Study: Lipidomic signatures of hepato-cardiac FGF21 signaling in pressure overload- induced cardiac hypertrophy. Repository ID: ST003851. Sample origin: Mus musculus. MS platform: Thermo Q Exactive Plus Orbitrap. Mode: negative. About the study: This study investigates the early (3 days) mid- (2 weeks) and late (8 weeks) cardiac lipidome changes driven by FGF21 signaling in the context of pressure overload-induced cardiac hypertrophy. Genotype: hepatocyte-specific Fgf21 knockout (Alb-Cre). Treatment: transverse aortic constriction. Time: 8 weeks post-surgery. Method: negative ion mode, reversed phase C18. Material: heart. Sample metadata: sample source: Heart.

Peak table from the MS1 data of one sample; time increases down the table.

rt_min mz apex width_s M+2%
6.43 869.5667 9.1e4 5 -
6.43 188.9970 9.0e4 10 -
6.43 182.9863 7.0e4 7 -
6.43 315.0073 6.7e4 6 -
6.44 792.5550 1.7e5 8 -
6.44 1001.5070 1.2e5 5 -
6.44 233.0038 1.2e5 59 -
6.44 413.0256 7.4e4 11 -
6.44 747.6121 7.0e4 5 -
6.46 818.5349 3.4e5 15 -
6.46 178.8576 3.0e5 13 -
6.46 786.5664 9.3e4 7 -
6.46 242.9055 9.1e4 11 -
6.46 431.0164 7.3e4 13 -
6.46 477.0381 6.4e4 14 -
6.46 333.8563 6.4e4 6 -
6.46 629.0251 6.3e4 41 -
6.46 675.0472 6.2e4 39 -
6.46 920.5658 5.8e4 5 -
6.49 937.4535 3.9e5 10 25
6.49 904.4448 2.9e5 9 -
6.49 212.8485 2.8e5 13 -
6.49 210.8478 1.6e5 11 -
6.49 244.8226 1.5e5 7 -
6.49 201.8581 1.3e5 8 -
6.49 856.5115 1.3e5 9 -
6.49 240.8248 1.3e5 7 -
6.49 218.9879 1.2e5 37 -
6.49 243.8238 1.1e5 8 -
6.49 246.9996 1.0e5 15 -
6.49 214.8506 1.0e5 13 -
6.49 351.0089 1.0e5 52 -
6.49 212.9972 9.3e4 18 -
6.49 242.8231 8.9e4 10 -
6.49 336.8560 8.9e4 11 -
6.49 363.0292 8.6e4 8 -
6.49 856.5881 8.4e4 9 -
6.49 559.0409 8.2e4 11 -
6.49 445.0318 8.1e4 16 -
6.49 327.1806 7.7e4 46 -
6.49 231.9311 6.9e4 7 -
6.49 300.9919 6.5e4 78 -
6.49 395.0153 6.2e4 6 -
6.49 591.0477 6.1e4 36 -
6.49 481.3327 6.0e4 6 -
6.49 245.8239 6.0e4 8 -
6.49 277.0105 5.7e4 17 -
6.51 772.5293 2.7e5 8 -
6.51 886.4553 2.0e5 9 -
6.51 182.8605 1.8e5 12 -
6.51 206.8499 1.4e5 10 -
6.51 580.4949 1.0e5 6 -
6.51 161.9122 9.4e4 5 -
6.51 184.8576 7.3e4 9 -
6.51 513.0190 6.3e4 20 -
6.51 653.0449 5.9e4 8 -
6.52 936.4555 2.0e5 10 -
6.52 176.8581 1.2e5 11 -
6.52 595.0231 8.8e4 6 -
6.52 605.0260 5.9e4 7 -
6.52 363.0092 5.8e4 7 -
6.52 623.0541 5.7e4 21 -
6.54 832.5511 6.4e4 10 -
6.55 331.0225 9.6e4 16 -
6.55 265.0105 7.7e4 37 -
6.55 208.8481 7.7e4 12 -
6.55 633.0370 7.6e4 11 -
6.55 334.8551 7.1e4 7 -
6.56 922.3993 2.8e5 6 88
6.56 864.5584 2.1e5 5 -
6.56 919.4001 1.5e5 6 73
6.56 267.0098 1.0e5 6 -
6.56 575.0530 8.0e4 4 -
6.56 599.0349 7.2e4 19 -
6.56 281.0056 6.1e4 39 -
6.56 775.5345 6.0e4 5 -
6.56 671.0348 5.8e4 12 -
6.56 685.0505 5.7e4 9 -
6.58 880.5986 1.5e5 6 -
6.58 341.0041 1.1e5 4 -
6.58 775.5484 1.1e5 9 -
6.58 643.0407 1.0e5 13 -
6.58 234.9995 1.0e5 16 -
6.58 381.0197 9.6e4 20 -
6.58 982.4968 9.0e4 8 -
6.58 659.0356 8.7e4 11 -
6.58 583.0608 7.6e4 9 -
6.58 543.0466 7.4e4 44 -
6.58 220.9836 7.4e4 42 -
6.58 621.0379 7.1e4 10 -
6.58 224.9950 7.1e4 36 -
6.58 429.0369 7.0e4 36 -
6.58 609.0385 6.6e4 9 -
6.58 557.0254 5.9e4 29 -
6.58 729.0577 5.9e4 5 -
6.58 224.9979 5.9e4 6 -
6.58 252.9904 5.8e4 22 -
6.59 469.0298 9.3e4 46 -
6.59 731.6228 8.7e4 19 -
6.59 693.0374 7.4e4 7 -
6.59 635.0529 7.4e4 8 -
6.59 487.0208 7.1e4 19 -
6.59 222.9993 6.8e4 54 -
6.59 230.9874 6.0e4 18 -
6.59 567.0279 5.8e4 9 -
6.61 948.5434 1.2e5 7 -
6.61 983.4964 1.0e5 10 -
6.61 383.0154 9.4e4 37 -
6.61 323.0137 9.0e4 12 -
6.61 541.0309 7.8e4 21 -
6.61 451.0391 7.5e4 11 -
6.61 171.0063 5.7e4 27 -
6.62 951.4903 2.8e5 9 -
6.62 819.5525 2.4e5 9 -
6.62 405.0175 9.7e4 38 -
6.62 356.9995 8.1e4 21 -
6.62 187.0965 6.9e4 5 -
6.63 916.5384 2.5e5 11 -
6.63 793.5366 1.1e5 9 -
6.63 161.8882 9.0e4 34 -
6.63 219.0044 8.0e4 31 -
6.63 403.0216 6.6e4 10 -
6.63 369.0365 6.3e4 9 -
6.63 665.0436 6.2e4 14 -
6.63 231.0046 5.8e4 18 -
6.63 160.8876 5.7e4 16 -
6.65 950.4920 1.7e5 9 -
6.65 774.5461 1.2e5 4 -
6.65 870.5479 1.0e5 10 -
6.65 852.4750 6.8e4 6 -
6.65 745.0506 5.9e4 5 -
6.65 625.0499 5.8e4 43 -
6.65 535.0219 5.7e4 14 -
6.66 417.0171 7.0e4 12 -
6.66 307.0022 6.7e4 31 -
6.67 952.4919 1.3e5 11 -
6.67 820.5549 1.1e5 11 -
6.67 234.9291 8.3e4 29 -
6.67 169.0070 6.2e4 8 -
6.69 250.9947 1.2e5 43 -
6.69 742.6327 9.6e4 76 -
6.69 688.4926 9.4e4 6 -
6.69 766.5397 6.8e4 7 -
6.69 183.0064 6.7e4 9 -
6.69 257.0050 6.4e4 35 -
6.69 485.0249 6.4e4 38 -
6.69 264.9907 6.0e4 30 -
6.69 871.5520 5.9e4 6 -
6.70 200.9392 1.8e5 33 -
6.70 763.6042 1.2e5 51 -
6.70 193.9257 8.9e4 40 -
6.70 289.0115 8.9e4 13 -
6.70 499.0405 6.1e4 6 -
6.70 223.0192 5.9e4 9 -
6.72 164.8879 1.4e5 32 -
6.72 696.4981 8.0e4 7 -
6.72 200.9972 7.6e4 45 -
6.73 844.5959 1.9e5 44 -
6.73 708.4982 1.3e5 7 -
6.73 868.5355 1.3e5 16 -
6.73 192.9885 9.5e4 33 -
6.73 283.0011 8.0e4 29 -
6.73 337.0297 7.6e4 41 -
6.73 305.0230 7.1e4 37 -
6.73 269.0020 6.2e4 5 -
6.74 236.9299 1.2e5 35 -
6.74 241.0101 9.4e4 37 -
6.74 162.8872 9.2e4 32 -
6.74 747.6102 7.8e4 13 -
6.74 515.0149 5.9e4 30 -
6.75 319.0024 6.4e4 40 -
6.76 230.9879 7.0e4 9 -
6.76 533.0426 6.1e4 39 -
6.78 291.0074 1.1e5 104 -
6.78 447.0276 7.9e4 44 -
6.78 236.9952 7.3e4 33 -
6.78 497.0245 7.2e4 50 -
6.78 511.0399 7.2e4 25 -
6.78 235.1448 6.7e4 29 -
6.78 653.0446 6.7e4 11 -
6.78 341.8578 6.6e4 23 -
6.78 365.0247 6.0e4 27 -
6.78 615.0461 6.0e4 25 -
6.78 159.0551 5.9e4 33 -
6.79 887.4378 2.0e5 7 -
6.79 948.4709 1.7e5 6 -
6.79 197.0022 8.5e4 74 -
6.79 333.0183 8.5e4 11 -
6.79 262.9950 8.4e4 30 -
6.79 978.5075 6.8e4 13 -
6.79 455.0144 6.8e4 31 -
6.79 483.0453 6.6e4 18 -
6.79 583.0399 6.5e4 35 -
6.79 391.0024 6.4e4 19 -
6.79 413.0257 6.3e4 14 -
6.79 267.0063 6.3e4 45 -
6.79 397.0309 5.8e4 46 -
6.79 453.0182 5.7e4 3 -
6.80 838.4342 2.4e5 7 -
6.80 886.4394 6.3e4 6 -
6.80 163.8884 6.0e4 25 -
6.81 863.5916 6.4e4 8 -
6.83 916.3897 6.4e4 6 -
6.84 768.5561 1.3e5 9 -
6.84 976.5077 7.5e4 10 -
6.84 413.0056 7.1e4 13 -
6.84 846.5703 6.3e4 12 -
6.84 395.0154 6.1e4 32 -
6.84 399.0270 5.8e4 13 -
6.84 235.1084 5.7e4 18 -
6.85 977.5071 1.4e5 11 -
6.85 896.5643 6.9e4 11 -
6.85 253.1193 6.8e4 22 -
6.85 180.9724 6.6e4 28 -
6.85 380.9999 5.9e4 13 -
6.85 793.6090 5.9e4 5 -
6.85 369.0361 5.9e4 20 -
6.86 942.5544 1.0e5 11 -
6.86 202.9929 6.9e4 71 -
6.86 176.9970 6.8e4 26 -
6.87 163.8864 1.8e5 33 -
6.87 845.5672 1.0e5 12 -
6.87 186.9978 1.0e5 83 -
6.87 371.0150 7.6e4 22 -
6.87 339.0083 7.3e4 25 -
6.87 289.0116 6.2e4 24 -
6.87 819.5371 6.2e4 10 -
6.87 545.0253 5.7e4 14 -
6.89 890.5929 1.5e5 11 -
6.89 342.8556 9.3e4 23 -
6.89 245.0040 9.2e4 38 -
6.89 321.0181 7.8e4 15 -
6.89 368.9996 7.4e4 31 -
6.89 720.4982 6.0e4 5 -
6.92 200.8580 3.8e5 6 -
6.92 363.0093 8.1e4 12 -
6.92 950.5595 7.4e4 10 -
6.92 230.9873 6.0e4 8 -
6.93 792.5569 1.5e5 8 -
6.93 219.1132 1.0e5 32 -
6.93 373.0110 8.4e4 42 -
6.93 433.0118 7.3e4 44 -
6.94 156.0653 6.4e4 30 -
6.95 174.9549 1.0e5 110 -
6.95 985.5120 9.4e4 10 -
6.95 423.0081 6.3e4 25 -
6.97 437.0235 7.4e4 80 -
6.98 158.8918 3.6e5 38 -
6.98 839.5911 2.8e5 9 -
6.98 832.5126 8.9e4 8 -
6.98 212.9972 7.6e4 25 -
6.98 483.0089 6.6e4 27 -
6.98 353.0247 6.2e4 39 -
6.98 565.0121 6.0e4 14 -
6.98 844.5353 5.8e4 17 -
6.98 230.9879 5.7e4 8 -
7.00 913.4540 2.3e5 10 27
7.00 243.8991 1.4e5 11 -
7.00 841.5797 9.5e4 15 -
7.00 273.0169 9.2e4 22 -
7.00 226.9941 7.0e4 42 -
7.00 231.0046 6.2e4 16 -
7.00 284.9969 6.1e4 38 -
7.00 244.8970 6.0e4 8 -
7.01 221.1289 1.2e5 66 -
7.01 245.8946 8.6e4 6 -
7.02 242.9056 3.4e5 13 -
7.02 864.4501 2.1e5 9 -
7.02 199.8502 1.9e5 12 -
7.02 912.4560 1.1e5 7 -
7.02 279.1716 9.7e4 63 -
7.02 212.9101 8.6e4 19 -
7.02 205.0086 6.0e4 37 -
7.04 178.8576 1.6e5 4 -
7.04 216.8531 8.5e4 12 -
7.04 547.0215 5.7e4 31 -
7.05 465.0180 8.0e4 43 -
7.05 911.5671 7.3e4 4 -
7.05 243.9057 7.2e4 13 -
7.05 782.5349 7.1e4 8 -
7.06 210.8476 1.3e5 9 -
7.08 860.5914 2.9e5 44 -
7.08 855.5970 1.9e5 6 -
7.08 731.4880 1.7e5 7 -
7.08 787.5981 1.4e5 11 -
7.08 431.0162 6.1e4 23 -
7.10 839.6193 1.7e5 61 -
7.10 176.8580 1.5e5 6 -
7.10 889.3903 7.8e4 5 -
7.12 214.8507 1.5e5 22 -
7.12 474.2864 7.5e4 39 -
7.12 211.8461 7.1e4 22 -
7.12 299.0160 6.5e4 15 -
7.12 180.9907 6.0e4 19 -
7.12 689.0626 5.9e4 8 -
7.12 164.9957 5.8e4 41 -
7.13 814.4337 3.4e5 8 -
7.13 896.4448 3.4e5 13 -
7.13 1462.0277 3.0e5 6 48
7.13 736.5514 8.1e4 15 -
7.13 889.4546 7.8e4 6 -
7.15 894.4446 2.9e5 11 -
7.15 814.5008 2.3e5 11 -
7.15 892.3889 1.0e5 7 -
7.15 327.2334 9.9e4 6 -
7.15 545.0254 8.5e4 16 -
7.15 176.0705 7.3e4 26 -
7.15 160.9726 6.8e4 62 -
7.15 481.3327 6.7e4 25 -
7.16 726.6458 1.3e5 27 -
7.16 159.9776 1.3e5 21 -
7.16 297.1464 1.0e5 24 -
7.16 309.1746 8.5e4 46 -
7.16 313.1649 8.4e4 14 -
7.16 875.4628 6.9e4 4 -
7.16 707.0525 6.9e4 10 -
7.16 523.0404 6.4e4 5 -
7.16 747.1851 6.3e4 7 -
7.16 231.9312 6.2e4 16 -
7.17 295.0011 1.0e5 32 -
7.17 293.1792 9.2e4 11 -
7.17 334.9975 7.1e4 14 -
7.17 375.0088 6.2e4 10 -
7.17 332.9984 6.0e4 46 -
7.17 629.0451 5.8e4 13 -
7.17 539.0345 5.8e4 31 -
7.17 453.0182 5.8e4 24 -
7.19 815.5043 1.7e5 7 -
7.19 311.1637 1.4e5 64 -
7.19 551.0332 9.6e4 5 -
7.19 463.0225 9.5e4 16 -
7.19 568.4950 9.4e4 5 -
7.19 799.5493 7.8e4 7 -
7.19 737.0651 6.3e4 10 -
7.19 413.0255 6.1e4 6 -
7.19 609.0385 5.7e4 39 -
7.21 210.8478 2.1e5 8 -
7.21 212.8449 1.0e5 22 -
7.21 1498.0467 7.3e4 7 -
7.21 657.0560 6.9e4 19 -
7.21 367.0037 6.6e4 24 -
7.22 790.5609 3.7e5 18 -
7.22 179.8559 1.4e5 16 -
7.22 184.8576 9.6e4 22 -
7.22 283.0012 8.4e4 35 -
7.22 761.5347 8.2e4 6 -
7.22 515.0515 6.7e4 48 -
7.24 212.8486 3.6e5 23 -
7.24 174.8598 3.5e5 24 -
7.24 894.5664 1.5e5 12 -
7.24 180.8549 1.4e5 24 -
7.24 152.9955 7.6e4 39 -
7.24 600.5210 6.2e4 6 -
7.24 629.0610 5.8e4 4 -
7.25 899.5663 3.4e5 9 -
7.25 179.8590 2.4e5 23 -
7.25 763.5123 2.4e5 3 -
7.25 176.8582 2.0e5 9 -
7.25 206.8499 1.8e5 24 -
7.25 161.9124 1.3e5 34 -
7.25 214.8457 1.2e5 24 -
7.25 176.0706 7.1e4 28 -
7.25 262.9950 6.6e4 33 -
7.25 625.0499 6.2e4 12 -
7.25 265.0105 5.9e4 12 -
7.25 1488.0442 5.9e4 4 -
7.27 876.4498 3.2e5 8 21
7.27 473.2827 2.6e5 65 -
7.27 182.8555 2.0e5 23 -
7.27 925.4538 1.4e5 6 -
7.27 156.9798 1.1e5 51 -
7.27 954.4042 8.6e4 6 -
7.27 209.8798 8.3e4 23 -
7.27 541.0312 7.9e4 28 -
7.27 356.9993 6.7e4 10 -
7.27 397.0123 6.5e4 13 -
7.27 399.0100 6.1e4 31 -
7.28 838.5879 3.3e5 15 -
7.28 781.5029 1.9e5 6 -
7.28 207.8777 1.8e5 24 -
7.28 230.9880 7.3e4 13 -
7.28 641.0450 6.9e4 18 -
7.28 212.9972 6.2e4 18 -
7.28 333.0182 5.7e4 5 -
7.29 848.5815 1.6e5 12 -
7.29 519.0272 6.9e4 7 -
7.30 208.8482 1.1e5 22 -
7.32 176.8583 1.7e5 11 -
7.33 181.8561 7.8e4 23 -
7.34 947.4105 3.3e5 6 -
7.34 301.8663 7.8e4 22 -
7.34 924.4713 7.2e4 11 -
7.34 747.6171 7.1e4 13 -
7.34 427.0209 5.9e4 10 -
7.36 178.8577 3.7e5 24 -
7.36 952.4121 2.0e5 8 -
7.36 888.4501 1.6e5 8 -
7.36 870.4604 1.0e5 4 -
7.37 944.4111 2.4e5 6 59
7.37 182.8605 2.1e5 25 -
